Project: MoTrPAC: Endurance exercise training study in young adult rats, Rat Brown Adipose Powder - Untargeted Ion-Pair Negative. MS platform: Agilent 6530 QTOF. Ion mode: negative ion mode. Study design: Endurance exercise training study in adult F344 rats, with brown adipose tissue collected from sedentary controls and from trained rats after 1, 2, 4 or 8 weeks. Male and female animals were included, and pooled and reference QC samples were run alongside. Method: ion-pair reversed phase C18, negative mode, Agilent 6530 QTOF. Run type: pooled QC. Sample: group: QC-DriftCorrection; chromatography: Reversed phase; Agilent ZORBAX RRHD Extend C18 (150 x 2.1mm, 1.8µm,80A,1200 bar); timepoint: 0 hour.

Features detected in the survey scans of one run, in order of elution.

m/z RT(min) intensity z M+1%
679.970 10.65 3.9e3 1 26
878.079 10.65 3.1e3 1 30
1062.995 10.65 2.3e3 - -
1123.991 10.65 2.2e3 - -
771.119 10.66 9.4e3 1 25
793.101 10.66 6.3e3 - -
832.099 10.66 3.3e3 1 47
1193.134 10.66 2.2e3 1 83
1035.173 10.71 5.8e3 1 42
970.067 10.71 1.9e3 - -
495.102 10.73 1.0e4 2 48
885.089 10.73 3.5e3 1 35
828.113 10.73 3.5e3 1 33
593.021 10.73 3.4e3 - -
882.117 10.73 2.4e3 1 47
976.086 10.75 5.4e3 - -
904.104 10.75 2.3e3 1 36
1057.154 10.75 1.9e3 1 51
621.037 10.76 6.3e3 - -
1061.063 10.76 2.3e3 1 43
504.943 10.78 3.6e3 - -
146.966 10.83 6.4e3 - -
638.031 10.83 6.0e3 1 15
782.133 10.83 4.7e3 1 36
480.113 10.83 2.9e3 - -
418.113 10.83 2.7e3 - -
804.885 10.83 2.6e3 - -
634.930 10.86 4.9e3 - -
755.072 10.86 3.6e3 - -
719.907 10.86 3.5e3 - -
1011.941 10.86 2.4e3 - -
697.925 10.86 1.9e3 - -
766.066 10.88 8.8e3 - -
776.109 10.88 2.8e3 1 38
1122.892 10.88 2.4e3 - -
713.890 10.88 2.3e3 - -
1100.912 10.90 2.8e3 - -
989.957 10.90 2.8e3 1 29
1116.879 10.90 1.9e3 - -
628.914 10.91 4.3e3 1 24
1090.885 10.91 2.8e3 - -
1094.897 10.91 2.4e3 1 35
713.170 10.91 1.9e3 1 52
1072.914 10.93 7.0e3 1 33
624.905 10.93 3.9e3 - -
587.979 10.93 2.5e3 1 34
1045.958 10.93 2.1e3 - -
1068.904 10.95 8.8e3 1 34
521.008 10.95 5.1e3 - -
561.909 10.95 5.0e3 1 19
1042.949 10.95 3.3e3 - -
1028.984 10.95 3.1e3 1 25
1035.467 10.95 2.0e3 - -
524.963 10.95 1.9e3 - -
771.948 10.96 4.1e3 1 21
1159.039 10.96 3.6e3 1 31
1028.003 10.98 3.5e3 - -
623.925 10.98 2.2e3 - -
532.446 10.98 1.9e3 2 32
835.041 11.00 4.6e3 1 33
625.939 11.00 2.9e3 - -
1063.904 11.00 2.7e3 - -
618.924 11.00 2.7e3 1 30
576.911 11.00 2.1e3 - -
933.020 11.00 2.1e3 1 45
549.953 11.01 3.4e3 1 18
590.930 11.03 5.9e3 1 23
739.203 11.03 4.3e3 1 39
621.898 11.04 9.7e3 1 21
1078.929 11.04 7.8e3 1 31
1087.876 11.04 6.3e3 1 39
748.115 11.04 3.4e3 - -
1100.910 11.06 3.8e3 1 37
1109.859 11.06 2.6e3 1 30
643.878 11.08 2.8e3 1 28
1122.892 11.08 2.4e3 1 38
634.929 11.09 6.0e3 1 17
824.179 11.09 2.4e3 - -
697.925 11.09 2.1e3 - -
719.908 11.11 4.8e3 1 27
804.885 11.11 4.0e3 - -
613.951 11.11 2.8e3 1 38
772.178 11.13 1.8e3 - -
146.966 11.14 9.9e3 - -
889.862 11.14 2.7e3 1 23
749.925 11.16 4.9e3 1 54
462.192 11.18 5.4e3 - -
187.008 11.18 4.1e3 - -
401.898 11.18 2.3e3 - -
194.989 11.19 5.4e3 - -
792.175 11.19 2.7e3 - -
571.853 11.19 2.5e3 - -
486.876 11.19 2.3e3 - -
656.830 11.19 2.0e3 - -
749.247 11.19 2.0e3 1 42
974.840 11.19 1.9e3 1 34
100.934 11.21 7.1e3 - -
161.914 11.21 3.9e3 - -
62.988 11.21 3.3e3 - -
459.193 11.21 3.1e3 - -
241.011 11.21 3.0e3 - -
116.928 11.21 2.8e3 - -
128.950 11.21 2.5e3 - -
133.923 11.21 1.8e3 - -
800.145 11.23 8.5e3 1 39
63.993 11.23 4.7e3 - -
395.150 11.23 4.2e3 1 33
823.120 11.23 3.6e3 - -
131.945 11.23 3.6e3 - -
126.989 11.23 3.4e3 - -
590.961 11.23 3.3e3 - -
125.984 11.23 2.6e3 - -
822.124 11.23 2.4e3 - -
1146.068 11.24 6.5e3 1 39
951.134 11.24 5.9e3 1 57
115.921 11.24 5.8e3 - -
1042.221 11.24 3.9e3 1 44
945.132 11.24 2.8e3 1 33
1159.102 11.28 6.0e3 1 48
226.995 11.28 4.4e3 - -
209.004 11.28 2.3e3 - -
1097.632 11.29 6.4e3 2 74
561.541 11.29 3.8e3 2 45
1121.151 11.29 2.2e3 - -
1127.096 11.31 6.0e3 1 33
207.011 11.31 2.6e3 - -
1108.620 11.31 2.6e3 2 197
1131.103 11.31 2.2e3 - -
1104.148 11.33 5.0e3 2 83
546.075 11.33 4.8e3 2 76
940.619 11.36 7.0e3 2 61
1014.151 11.36 5.0e3 1 34
951.612 11.36 3.3e3 2 65
1182.632 11.38 6.0e3 2 85
999.316 11.38 4.5e3 1 44
1171.642 11.38 4.3e3 2 98
867.043 11.38 3.0e3 1 34
886.061 11.38 2.9e3 - -
382.549 11.38 2.6e3 2 48
889.027 11.38 2.4e3 1 27
814.088 11.38 1.9e3 - -
852.140 11.39 6.9e3 1 30
1193.625 11.39 4.1e3 2 84
799.081 11.39 1.9e3 2 94
981.021 11.41 4.7e3 1 37
798.092 11.41 2.0e3 - -
1064.999 11.43 5.5e3 1 30
1149.975 11.43 3.4e3 1 36
399.321 11.44 5.2e3 1 27
402.296 11.46 5.6e3 1 26
866.122 11.46 2.3e3 1 43
415.210 11.46 2.1e3 - -
1107.011 11.48 4.0e3 1 32
339.301 11.48 3.3e3 - -
549.168 11.48 2.5e3 - -
719.906 11.48 2.3e3 - -
937.057 11.49 7.4e3 1 27
915.075 11.49 6.9e3 1 38
1022.034 11.49 5.5e3 1 35
432.181 11.49 2.3e3 1 21
853.093 11.51 2.4e3 1 51
1191.990 11.51 2.4e3 - -
558.900 11.51 2.0e3 - -
1041.330 11.51 1.9e3 1 41
366.265 11.53 9.2e3 1 24
1055.345 11.53 3.2e3 1 56
369.240 11.53 2.7e3 - -
882.081 11.54 2.0e3 - -
637.287 11.56 2.1e3 1 40
866.158 11.58 4.3e3 1 35
818.011 11.58 4.2e3 1 48
634.928 11.58 2.2e3 - -
818.512 11.59 2.0e3 2 101
343.260 11.64 2.0e3 - -
1144.169 11.66 5.3e3 1 42
1166.151 11.66 2.7e3 1 49
168.990 11.68 6.1e3 - -
477.184 11.68 4.5e3 1 31
560.592 11.68 2.1e3 2 65
784.150 11.73 8.7e3 1 33
357.313 11.74 3.0e3 - -
756.182 11.78 4.0e3 1 24
485.334 11.81 2.0e3 1 45
339.302 11.83 7.9e3 1 21
725.117 11.83 6.6e3 2 67
822.134 11.83 3.8e3 1 31
62.987 11.83 2.3e3 - -
259.001 11.83 2.1e3 - -
180.990 11.89 1.9e3 - -
244.986 11.91 3.6e3 - -
343.260 11.94 3.7e3 1 25
509.190 11.98 2.3e3 - -
486.876 11.99 6.4e3 - -
571.854 12.01 6.2e3 - -
357.312 12.01 3.7e3 1 20
1081.720 12.01 2.9e3 - -
880.176 12.01 2.4e3 1 39
656.832 12.03 7.2e3 - -
741.809 12.03 5.3e3 - -
911.765 12.03 4.4e3 - -
826.786 12.04 4.9e3 - -
996.742 12.04 3.6e3 - -
1166.698 12.04 2.6e3 - -
211.134 12.06 1.9e3 - -
432.271 12.09 6.7e3 1 30
820.770 12.09 3.2e3 - -
141.017 12.09 2.4e3 - -
1160.680 12.09 2.3e3 - -
143.992 12.09 2.2e3 - -
381.011 12.13 4.8e3 1 17
650.814 12.13 4.4e3 - -
383.985 12.13 2.8e3 - -
814.752 12.13 2.6e3 - -
465.989 12.13 2.4e3 - -
217.004 12.14 7.3e3 1 16
299.007 12.14 4.5e3 - -
463.015 12.14 3.5e3 - -
559.821 12.14 3.3e3 - -
729.775 12.14 2.7e3 - -
539.006 12.14 2.2e3 - -
984.706 12.14 2.0e3 - -
395.882 12.16 6.4e3 - -
858.130 12.16 5.9e3 1 26
374.994 12.16 3.2e3 - -
301.982 12.16 3.2e3 - -
644.798 12.16 2.8e3 - -
377.969 12.16 2.1e3 - -
937.092 12.16 2.1e3 - -
889.061 12.16 2.0e3 1 48
723.052 12.16 1.9e3 - -
459.971 12.16 1.9e3 - -
310.905 12.18 4.8e3 - -
222.953 12.18 3.2e3 - -
899.730 12.18 2.1e3 - -
457.002 12.18 1.9e3 - -
219.978 12.19 4.8e3 - -
565.838 12.21 5.0e3 - -
474.842 12.21 1.9e3 - -
389.241 12.26 3.8e3 - -
1051.942 12.28 2.4e3 - -
430.329 12.29 3.6e3 1 26
480.860 12.29 3.4e3 - -
848.148 12.29 2.9e3 1 53
427.355 12.29 2.4e3 - -
386.230 12.31 2.7e3 - -
210.150 12.36 4.2e3 - -
905.748 12.36 2.9e3 - -
408.056 12.36 2.8e3 - -
990.724 12.36 2.3e3 - -
343.262 12.36 2.2e3 - -
735.793 12.39 4.0e3 - -
1160.679 12.39 2.0e3 - -
748.155 12.44 2.0e3 - -
414.261 12.46 8.4e3 1 25
872.148 12.46 3.1e3 1 46
924.127 12.46 2.9e3 1 40
1009.105 12.46 2.5e3 - -
1094.080 12.46 2.2e3 - -
449.024 12.54 1.9e3 - -
294.985 12.57 3.4e3 - -
539.033 12.57 2.0e3 - -
463.022 12.61 2.2e3 - -
599.261 12.64 4.6e3 1 33
597.246 12.64 4.4e3 1 38
760.479 12.64 3.4e3 - -
510.252 12.64 2.8e3 - -
682.223 12.64 1.9e3 - -
607.030 12.64 1.9e3 - -
454.051 12.66 3.4e3 - -
484.376 12.66 2.4e3 - -
591.035 12.67 2.2e3 - -
391.001 12.69 1.9e3 - -
563.022 12.71 2.5e3 - -
605.026 12.71 2.5e3 - -
505.025 12.71 2.2e3 - -
1075.701 12.72 2.5e3 - -
451.024 12.74 1.9e3 - -
615.034 12.76 2.0e3 - -
477.028 12.77 2.2e3 - -
705.034 12.77 1.8e3 - -
677.034 12.79 2.4e3 - -
599.015 12.81 2.6e3 - -
581.013 12.82 2.7e3 - -
437.024 12.82 2.3e3 - -
864.180 12.84 1.0e4 1 35
886.162 12.84 2.9e3 1 50
557.031 12.84 2.5e3 - -
505.022 12.84 2.1e3 - -
497.030 12.86 2.5e3 - -
431.288 12.86 2.5e3 - -
533.021 12.87 3.3e3 - -
573.034 12.87 2.5e3 - -
519.032 12.87 2.4e3 - -
735.034 12.87 2.1e3 - -
489.018 12.87 2.0e3 - -
539.030 12.87 1.9e3 - -
425.339 12.87 1.9e3 - -
609.038 12.89 2.9e3 - -
577.031 12.89 2.9e3 - -
469.021 12.89 2.7e3 - -
469.024 12.91 3.1e3 - -
549.031 12.91 2.9e3 - -
400.244 12.91 1.9e3 - -
767.041 12.91 1.9e3 - -
507.029 12.92 2.4e3 - -
437.020 12.92 2.0e3 - -
593.037 12.94 3.1e3 - -
423.012 12.94 2.5e3 - -
721.035 12.94 2.0e3 - -
743.039 12.94 1.9e3 - -
555.026 12.96 2.7e3 1 53
553.029 12.96 2.3e3 - -
495.028 12.96 1.9e3 - -
595.029 12.97 3.7e3 - -
499.023 12.97 2.3e3 - -
523.024 12.99 2.3e3 - -
440.226 12.99 2.3e3 - -
789.032 12.99 2.1e3 - -
558.328 13.01 5.9e3 - -
545.028 13.01 3.4e3 - -
428.277 13.01 2.9e3 - -
549.021 13.01 2.9e3 - -
447.013 13.01 2.1e3 - -
805.040 13.01 2.1e3 - -
759.031 13.02 2.6e3 - -
465.013 13.04 2.8e3 - -
449.016 13.04 1.8e3 - -
815.051 13.06 2.0e3 - -
439.017 13.06 1.9e3 - -
343.260 13.07 2.3e3 - -
538.022 13.07 2.1e3 - -
143.108 13.09 4.1e3 - -
401.338 13.09 3.1e3 - -
227.129 13.09 2.1e3 - -
427.015 13.09 1.9e3 - -
385.271 13.11 4.1e3 - -
496.275 13.11 3.0e3 - -
511.025 13.11 2.9e3 - -
761.038 13.11 2.6e3 - -
251.096 13.12 6.7e3 - -
533.028 13.12 3.5e3 - -
843.048 13.12 2.6e3 - -
453.010 13.12 2.3e3 - -
498.289 13.14 4.7e3 - -
647.032 13.14 4.5e3 - -
499.019 13.14 2.8e3 - -
779.050 13.14 2.3e3 - -
475.020 13.14 2.2e3 - -
550.022 13.14 2.2e3 - -
746.040 13.14 2.1e3 - -
547.026 13.16 3.8e3 - -
653.034 13.16 3.5e3 - -
473.010 13.16 3.5e3 - -
687.042 13.16 3.4e3 - -
529.022 13.16 3.4e3 - -
497.020 13.16 3.3e3 - -
455.016 13.16 2.9e3 - -
829.045 13.16 2.6e3 - -
608.038 13.16 2.2e3 - -
529.063 13.16 2.0e3 - -
378.154 13.17 5.6e3 - -
653.041 13.17 4.3e3 - -
515.020 13.17 3.6e3 1 47
543.029 13.17 3.5e3 - -
513.022 13.17 2.8e3 - -
459.007 13.17 2.7e3 - -
827.045 13.17 2.7e3 - -
477.017 13.17 2.7e3 - -
644.031 13.17 2.7e3 - -
463.014 13.17 2.2e3 - -
441.010 13.17 2.1e3 - -
433.016 13.17 2.0e3 - -
871.043 13.17 1.8e3 - -
565.027 13.19 4.5e3 - -
639.034 13.19 4.1e3 - -
487.020 13.19 3.8e3 - -
573.027 13.19 3.5e3 - -
539.024 13.19 3.3e3 - -
527.028 13.19 3.0e3 - -
489.011 13.19 2.8e3 - -
485.013 13.19 2.6e3 - -
602.031 13.19 2.6e3 - -
467.016 13.19 2.3e3 - -
449.015 13.19 2.2e3 - -
445.014 13.19 2.1e3 - -
668.036 13.19 1.9e3 - -
554.026 13.19 1.9e3 - -
588.035 13.19 1.9e3 - -
581.024 13.21 4.9e3 - -
623.034 13.21 4.5e3 1 49
561.024 13.21 4.2e3 1 41
577.027 13.21 3.9e3 - -
519.023 13.21 3.9e3 1 38
589.033 13.21 3.8e3 - -
557.024 13.21 3.7e3 - -
649.030 13.21 3.7e3 - -
855.053 13.21 3.2e3 - -
503.014 13.21 3.1e3 - -
493.012 13.21 2.9e3 - -
479.020 13.21 2.5e3 - -
